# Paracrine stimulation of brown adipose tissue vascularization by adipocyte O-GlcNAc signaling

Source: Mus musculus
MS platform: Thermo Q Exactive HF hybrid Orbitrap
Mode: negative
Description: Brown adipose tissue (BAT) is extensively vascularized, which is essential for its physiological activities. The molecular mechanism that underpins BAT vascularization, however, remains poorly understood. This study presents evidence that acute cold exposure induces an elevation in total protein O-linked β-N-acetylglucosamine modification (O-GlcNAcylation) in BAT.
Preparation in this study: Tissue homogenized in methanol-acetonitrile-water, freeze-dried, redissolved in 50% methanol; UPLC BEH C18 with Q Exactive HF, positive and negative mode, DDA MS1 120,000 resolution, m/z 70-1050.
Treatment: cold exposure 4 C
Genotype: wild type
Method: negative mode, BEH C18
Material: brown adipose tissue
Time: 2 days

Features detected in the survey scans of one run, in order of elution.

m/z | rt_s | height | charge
289.0867 | 501 | 5.5e4 | 1
344.1901 | 501 | 3.0e4 | -
342.1719 | 501 | 2.0e4 | -
318.9166 | 501 | 1.6e4 | -
423.1821 | 501 | 1.5e4 | -
253.1807 | 502 | 1.8e5 | 1
279.1963 | 502 | 7.7e4 | 1
558.2843 | 502 | 2.7e4 | 1
338.1585 | 502 | 1.9e4 | -
499.2842 | 502 | 2.2e5 | 1
249.1494 | 502 | 1.3e5 | 1
374.2546 | 502 | 2.0e4 | -
375.0211 | 502 | 2.0e4 | -
313.2383 | 503 | 3.4e5 | 1
459.2022 | 503 | 7.1e4 | 1
449.1735 | 503 | 5.6e4 | 1
358.2598 | 503 | 4.5e4 | -
208.0978 | 503 | 3.0e4 | -
381.2258 | 503 | 2.4e4 | -
177.1649 | 504 | 1.5e5 | 1
356.2442 | 504 | 5.1e4 | -
434.1592 | 504 | 1.9e4 | -
517.3164 | 504 | 1.7e4 | -
250.9290 | 504 | 1.4e4 | -
298.1845 | 504 | 1.4e5 | 1
366.1720 | 504 | 5.1e4 | -
383.1620 | 504 | 2.2e4 | -
330.1743 | 504 | 2.1e4 | -
385.2231 | 505 | 3.5e4 | -
310.2103 | 505 | 2.4e4 | -
115.9966 | 505 | 1.6e4 | -
445.2916 | 505 | 1.5e4 | -
431.1839 | 505 | 3.0e4 | -
498.2888 | 505 | 1.8e4 | -
308.2229 | 506 | 8.3e4 | 1
354.2285 | 506 | 7.2e4 | 1
371.2186 | 506 | 6.6e4 | 1
421.1550 | 506 | 2.3e4 | -
368.1973 | 506 | 2.0e4 | -
448.1739 | 506 | 1.4e4 | -
110.9758 | 506 | 2.8e5 | -
165.9791 | 506 | 2.3e5 | 1
102.9568 | 506 | 1.7e5 | -
219.9839 | 506 | 1.5e5 | -
295.1371 | 506 | 1.2e5 | 1
344.1997 | 506 | 1.2e5 | 1
288.9527 | 506 | 1.0e5 | -
180.9731 | 506 | 1.0e5 | -
378.2261 | 506 | 9.8e4 | -
346.2153 | 506 | 9.7e4 | 1
220.9654 | 506 | 9.2e4 | -
356.9403 | 506 | 5.7e4 | -
328.9454 | 506 | 5.6e4 | -
104.9539 | 506 | 5.4e4 | -
260.9577 | 506 | 5.2e4 | -
221.9811 | 506 | 5.2e4 | -
337.2383 | 506 | 5.1e4 | -
395.2162 | 506 | 4.0e4 | -
373.2343 | 506 | 3.8e4 | -
233.0469 | 506 | 3.6e4 | -
348.2310 | 506 | 3.4e4 | 1
446.2134 | 506 | 3.1e4 | -
152.9782 | 506 | 3.1e4 | -
99.0064 | 506 | 2.5e4 | -
206.9702 | 506 | 2.4e4 | -
349.2151 | 506 | 2.3e4 | -
396.9328 | 506 | 2.2e4 | -
294.9531 | 506 | 2.2e4 | -
127.0150 | 506 | 2.1e4 | -
77.5610 | 506 | 1.9e4 | -
300.9503 | 506 | 1.9e4 | -
115.0208 | 506 | 1.8e4 | -
232.9866 | 506 | 1.7e4 | -
367.2438 | 506 | 1.6e4 | -
254.9167 | 506 | 1.6e4 | -
368.9380 | 506 | 1.6e4 | -
180.0337 | 506 | 1.6e4 | -
411.1579 | 506 | 1.5e4 | -
192.9706 | 506 | 1.5e4 | -
146.9831 | 506 | 1.5e4 | -
215.0327 | 506 | 1.4e4 | -
138.9876 | 506 | 1.4e4 | -
514.2005 | 506 | 1.3e4 | -
265.1806 | 507 | 1.4e5 | 1
381.2257 | 507 | 2.9e4 | -
321.1238 | 507 | 1.6e4 | -
348.1428 | 508 | 1.3e5 | 1
331.1526 | 508 | 5.9e4 | -
92.9280 | 508 | 3.9e4 | -
361.2383 | 509 | 1.4e5 | 1
309.1681 | 509 | 7.1e4 | 1
305.1757 | 509 | 2.9e4 | -
255.0876 | 509 | 2.1e4 | 2
377.1556 | 509 | 1.8e4 | -
326.1584 | 511 | 5.5e4 | -
256.1916 | 511 | 3.0e4 | -
362.9405 | 511 | 1.8e4 | -
305.9430 | 511 | 1.8e4 | -
330.1743 | 511 | 1.3e4 | -
360.2755 | 512 | 1.9e5 | 1
350.2467 | 512 | 8.6e4 | 1
313.0783 | 512 | 5.4e4 | -
307.1913 | 512 | 4.1e4 | 1
377.2656 | 512 | 3.5e4 | -
320.1900 | 512 | 2.1e4 | -
359.2075 | 512 | 1.6e4 | -
278.9239 | 513 | 3.5e4 | -
91.0221 | 513 | 1.9e4 | -
315.2539 | 513 | 7.7e4 | 1
277.1807 | 513 | 2.7e4 | -
195.9533 | 513 | 1.5e4 | -
267.1963 | 514 | 8.2e4 | 1
197.9632 | 514 | 3.2e4 | -
170.9443 | 514 | 2.3e4 | -
243.1963 | 514 | 2.0e5 | 1
283.1371 | 514 | 1.6e5 | 1
285.2069 | 514 | 3.3e4 | -
370.2056 | 514 | 1.7e4 | -
311.1838 | 514 | 1.6e4 | -
351.1247 | 514 | 1.5e4 | -
293.2120 | 515 | 1.6e5 | 1
229.1807 | 515 | 5.0e4 | 1
309.2069 | 515 | 4.7e4 | 1
291.1963 | 515 | 4.2e4 | 1
336.2311 | 515 | 2.1e4 | -
314.2335 | 515 | 2.0e4 | -
333.9380 | 515 | 1.4e4 | -
299.2226 | 515 | 1.4e4 | -
346.2598 | 515 | 1.3e4 | -
459.2022 | 515 | 1.1e5 | 1
449.1734 | 515 | 8.8e4 | 1
270.2072 | 515 | 7.5e4 | 1
465.2191 | 515 | 2.5e4 | -
492.2381 | 515 | 2.0e4 | -
429.2427 | 515 | 2.0e4 | -
475.2479 | 515 | 1.5e4 | -
341.1004 | 516 | 5.0e4 | -
281.2120 | 516 | 1.9e4 | -
286.2384 | 516 | 1.9e4 | -
483.3111 | 516 | 5.7e4 | 1
333.2046 | 516 | 4.3e4 | -
308.2229 | 516 | 3.0e4 | -
363.2152 | 516 | 2.3e4 | -
354.2284 | 516 | 1.9e4 | -
344.1997 | 516 | 1.9e4 | -
335.2227 | 516 | 1.8e4 | -
501.2997 | 517 | 6.7e4 | 1
529.3163 | 517 | 2.4e4 | -
240.9285 | 517 | 1.5e4 | -
293.1942 | 518 | 1.5e4 | -
377.1557 | 518 | 1.4e5 | 1
299.1393 | 518 | 1.0e5 | 1
445.1429 | 518 | 6.3e4 | -
483.3686 | 518 | 5.6e4 | -
491.3542 | 518 | 4.0e4 | -
505.3503 | 518 | 3.9e4 | -
367.1269 | 518 | 2.5e4 | -
313.1826 | 518 | 2.4e4 | -
181.1599 | 518 | 2.2e4 | -
353.1945 | 518 | 2.1e4 | -
513.1298 | 518 | 2.1e4 | -
399.1374 | 518 | 1.9e4 | -
435.1143 | 518 | 1.9e4 | -
467.1247 | 518 | 1.8e4 | -
394.1459 | 518 | 1.8e4 | -
277.1572 | 518 | 1.7e4 | -
287.1832 | 518 | 1.7e4 | -
338.2335 | 518 | 1.7e4 | -
360.2563 | 518 | 1.6e4 | -
360.2311 | 518 | 1.4e4 | -
306.2203 | 518 | 1.4e4 | -
177.1649 | 519 | 2.1e5 | 1
221.1546 | 519 | 9.1e4 | 1
289.1418 | 519 | 2.8e4 | -
350.2279 | 519 | 1.4e4 | -
247.1701 | 520 | 9.7e4 | -
197.1547 | 520 | 8.6e4 | 1
316.9478 | 520 | 7.7e4 | -
356.2441 | 520 | 5.2e4 | 1
346.2153 | 520 | 3.3e4 | -
265.1417 | 520 | 1.9e4 | -
265.9503 | 520 | 1.4e4 | -
358.2598 | 520 | 8.0e4 | 1
348.2310 | 520 | 4.1e4 | -
384.9352 | 520 | 2.4e4 | -
360.2755 | 521 | 2.5e5 | 1
350.2467 | 521 | 1.2e5 | 1
377.2656 | 521 | 4.2e4 | -
424.9277 | 521 | 2.8e4 | -
387.2863 | 521 | 2.3e4 | -
257.2120 | 521 | 1.6e4 | -
300.2001 | 521 | 1.6e4 | -
324.2179 | 522 | 1.3e5 | 1
370.2234 | 522 | 5.7e4 | 1
360.1946 | 522 | 5.5e4 | 1
238.9315 | 522 | 4.2e4 | -
306.9189 | 522 | 2.8e4 | -
330.2204 | 522 | 2.1e4 | -
387.2135 | 522 | 1.8e4 | -
254.9885 | 522 | 1.7e4 | -
